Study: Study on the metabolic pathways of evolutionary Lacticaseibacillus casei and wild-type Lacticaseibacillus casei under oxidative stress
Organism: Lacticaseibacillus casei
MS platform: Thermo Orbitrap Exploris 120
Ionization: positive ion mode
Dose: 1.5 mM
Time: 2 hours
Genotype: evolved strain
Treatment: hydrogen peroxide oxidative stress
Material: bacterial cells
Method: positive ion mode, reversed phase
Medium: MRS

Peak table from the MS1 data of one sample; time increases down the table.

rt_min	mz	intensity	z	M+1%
3.17	484.2461	6.6e6	2	50
3.17	532.2569	5.3e6	2	62
3.17	674.8004	4.1e6	2	82
3.17	607.2968	3.5e6	2	74
3.17	967.4861	3.2e6	1	46
3.17	314.2075	2.8e6	-	-
3.17	461.2610	2.7e6	-	-
3.17	942.9104	2.5e6	2	132
3.17	781.3542	2.1e6	2	75
3.17	594.2444	1.0e7	1	26
3.17	201.0451	5.5e6	-	-
3.17	591.2749	3.6e6	2	86
3.17	338.1345	3.5e6	-	-
3.17	293.1913	3.4e6	-	-
3.17	258.6607	3.4e6	-	-
3.17	794.3786	2.8e6	2	111
3.17	578.2909	2.8e6	2	64
3.17	671.8277	2.5e6	-	-
3.17	408.1778	2.4e6	-	-
3.17	464.7457	2.2e6	2	44
3.17	493.2566	2.0e6	-	-
3.17	384.7722	1.4e7	2	50
3.17	265.1959	8.4e6	2	28
3.17	390.1871	5.0e6	-	-
3.17	208.6468	4.9e6	-	-
3.17	498.2435	4.3e6	2	46
3.17	209.1385	2.6e6	-	-
3.17	939.9268	2.6e6	2	110
3.17	614.3150	2.5e6	-	-
3.17	837.3745	2.4e6	-	-
3.17	541.5974	2.4e6	-	-
3.17	229.6579	2.0e6	-	-
3.18	814.8816	3.9e6	2	103
3.18	318.2025	3.7e6	-	-
3.18	786.3630	3.4e6	1	51
3.18	459.2447	3.0e6	-	-
3.18	846.7468	2.9e6	3	161
3.18	426.2162	2.5e6	2	45
3.18	388.2190	2.1e6	-	-
3.18	753.8637	2.0e6	-	-
3.18	737.3394	1.9e6	2	114
3.18	592.2728	1.3e7	1	29
3.18	262.1187	6.0e6	-	-
3.18	599.2990	5.6e6	2	74
3.18	691.3294	5.2e6	2	93
3.18	280.1294	4.8e6	-	-
3.18	504.2297	3.8e6	1	35
3.18	782.3731	3.3e6	2	73
3.18	346.2338	3.1e6	-	-
3.18	362.1925	2.6e6	-	-
3.18	417.7087	2.2e6	-	-
3.18	401.2397	2.1e6	-	-
3.18	682.3517	2.0e6	2	63
3.18	679.3492	2.0e6	-	-
3.19	346.1975	8.6e6	-	-
3.19	486.2562	6.9e6	1	27
3.19	298.5201	5.6e6	3	57
3.19	790.3758	5.3e6	3	83
3.19	471.2564	5.0e6	-	-
3.19	368.1454	4.8e6	-	-
3.19	201.1234	3.8e6	-	-
3.19	405.2118	3.2e6	-	-
3.19	713.3464	3.0e6	1	39
3.19	667.3108	2.8e6	2	56
3.19	447.2767	2.6e6	-	-
3.19	831.3842	2.4e6	1	55
3.19	712.3648	2.2e6	-	-
3.19	331.1976	2.2e6	-	-
3.19	429.2347	4.0e6	-	-
3.19	497.2727	3.9e6	1	26
3.19	558.2764	3.5e6	1	36
3.19	362.7593	3.0e6	-	-
3.19	624.3377	2.9e6	-	-
3.19	674.3519	2.8e6	2	68
3.19	310.1400	2.6e6	-	-
3.19	673.3158	2.3e6	-	-
3.19	541.9315	2.1e6	-	-
3.20	242.1751	1.4e7	3	40
3.20	690.3258	1.1e7	2	85
3.20	451.2191	9.6e6	1	22
3.20	378.2028	8.6e6	1	22
3.20	261.1446	8.2e6	-	-
3.20	264.1448	6.8e6	2	33
3.20	351.2434	6.7e6	3	57
3.20	357.1770	6.0e6	-	-
3.20	293.1134	5.4e6	-	-
3.20	490.7381	4.5e6	2	73
3.20	625.7988	4.2e6	2	56
3.20	589.2863	3.9e6	2	56
3.20	295.1653	3.0e6	-	-
3.20	634.2826	2.9e6	-	-
3.20	806.0568	2.4e6	-	-
3.20	393.2242	2.3e6	-	-
3.20	282.1344	2.2e6	-	-
3.20	295.1290	2.1e6	-	-
3.20	371.1929	2.0e6	-	-
3.20	263.6842	1.1e7	2	26
3.20	882.4693	7.7e6	1	46
3.20	263.9350	7.3e6	-	-
3.20	478.2700	3.3e6	2	59
3.20	343.1793	3.3e6	-	-
3.20	389.2399	3.1e6	-	-
3.20	323.1705	2.6e6	-	-
3.20	243.6859	2.5e6	-	-
3.20	629.3266	2.3e6	-	-
3.20	229.1259	2.2e6	-	-
3.20	475.2408	2.0e6	-	-
3.21	800.3880	1.4e7	3	105
3.21	685.3523	9.1e6	1	32
3.21	424.2016	5.2e6	2	44
3.21	661.8148	4.4e6	2	68
3.21	518.2606	4.2e6	2	59
3.21	242.1500	3.5e6	-	-
3.21	197.1285	3.3e6	-	-
3.21	440.2507	3.2e6	-	-
3.21	324.1557	2.8e6	-	-
3.21	243.1831	2.6e6	-	-
3.21	523.7536	2.5e6	2	56
3.21	573.2842	2.3e6	2	69
3.21	289.1440	2.2e6	-	-
3.21	341.6923	2.0e6	-	-
3.21	532.7731	8.7e6	2	55
3.21	472.2407	5.8e6	1	33
3.21	657.2737	4.9e6	1	37
3.21	631.7920	3.4e6	2	66
3.21	606.2621	3.2e6	-	-
3.21	679.8432	2.0e6	-	-
3.22	271.5259	5.6e6	3	70
3.22	399.2604	5.3e6	1	20
3.22	720.8342	4.7e6	2	71
3.22	252.6777	4.3e6	-	-
3.22	611.3266	2.9e6	-	-
3.22	336.5680	2.6e6	3	91
3.22	603.3158	2.5e6	1	37
3.22	785.0444	2.4e6	3	116
3.22	788.3769	2.3e6	1	42
3.22	567.7780	2.1e6	2	60
3.22	231.1704	1.3e7	1	12
3.22	610.3241	1.1e7	2	43
3.22	440.2143	6.1e6	1	27
3.22	345.2135	5.4e6	-	-
3.22	272.1787	4.8e6	2	41
3.22	276.1344	4.7e6	-	-
3.22	328.1744	4.6e6	2	41
3.22	662.8418	4.4e6	2	79
3.22	374.2286	4.0e6	-	-
3.22	583.2782	2.7e6	2	57
3.22	590.3124	2.5e6	2	51
3.22	252.9285	2.5e6	-	-
3.22	485.2722	2.5e6	-	-
3.22	823.0808	2.4e6	3	146
3.22	302.1608	2.1e6	-	-
3.22	843.7417	2.0e6	-	-
3.23	281.1134	1.2e7	1	13
3.23	458.2613	1.1e7	1	21
3.23	203.1391	4.4e6	-	-
3.23	483.7356	4.3e6	-	-
3.23	456.2454	3.6e6	-	-
3.23	454.2666	2.8e6	-	-
3.23	429.2710	2.8e6	-	-
3.23	598.2885	2.4e6	2	68
3.23	314.2075	2.1e6	-	-
3.23	887.9168	1.9e6	2	106
3.23	293.1912	8.1e6	2	37
3.23	859.4058	3.6e6	2	89
3.23	316.2232	3.0e6	-	-
3.23	302.2075	2.8e6	-	-
3.23	340.1925	2.6e6	2	66
3.23	529.2618	2.3e6	-	-
3.23	233.1497	2.1e6	-	-
3.23	476.2351	2.1e6	-	-
3.23	496.7474	2.0e6	2	58
3.24	552.2636	5.4e6	2	62
3.24	235.1078	4.9e6	-	-
3.24	274.6908	2.6e6	-	-
3.24	484.2293	2.0e6	-	-
3.24	371.2292	1.4e7	1	16
3.24	443.7115	1.2e7	2	42
3.24	571.3092	9.4e6	1	29
3.24	308.6869	9.3e6	2	33
3.24	635.3044	4.1e6	-	-
3.24	513.7884	3.6e6	2	55
3.24	610.2398	3.2e6	-	-
3.24	337.1978	3.1e6	2	38
3.24	886.4146	2.9e6	1	66
3.24	555.3145	2.7e6	-	-
3.24	235.6706	2.3e6	-	-
3.24	171.1129	1.2e7	-	-
3.24	310.1498	6.0e6	-	-
3.24	543.2807	5.1e6	-	-
3.24	535.7673	3.3e6	2	49
3.24	286.1590	3.2e6	-	-
3.24	449.7593	2.4e6	2	46
3.24	849.3782	2.1e6	-	-
3.24	478.7197	2.1e6	-	-
3.25	290.1892	4.5e6	3	60
3.25	424.6928	4.3e6	2	41
3.25	811.8931	4.2e6	2	88
3.25	591.3022	4.0e6	2	67
3.25	556.3105	2.1e6	-	-
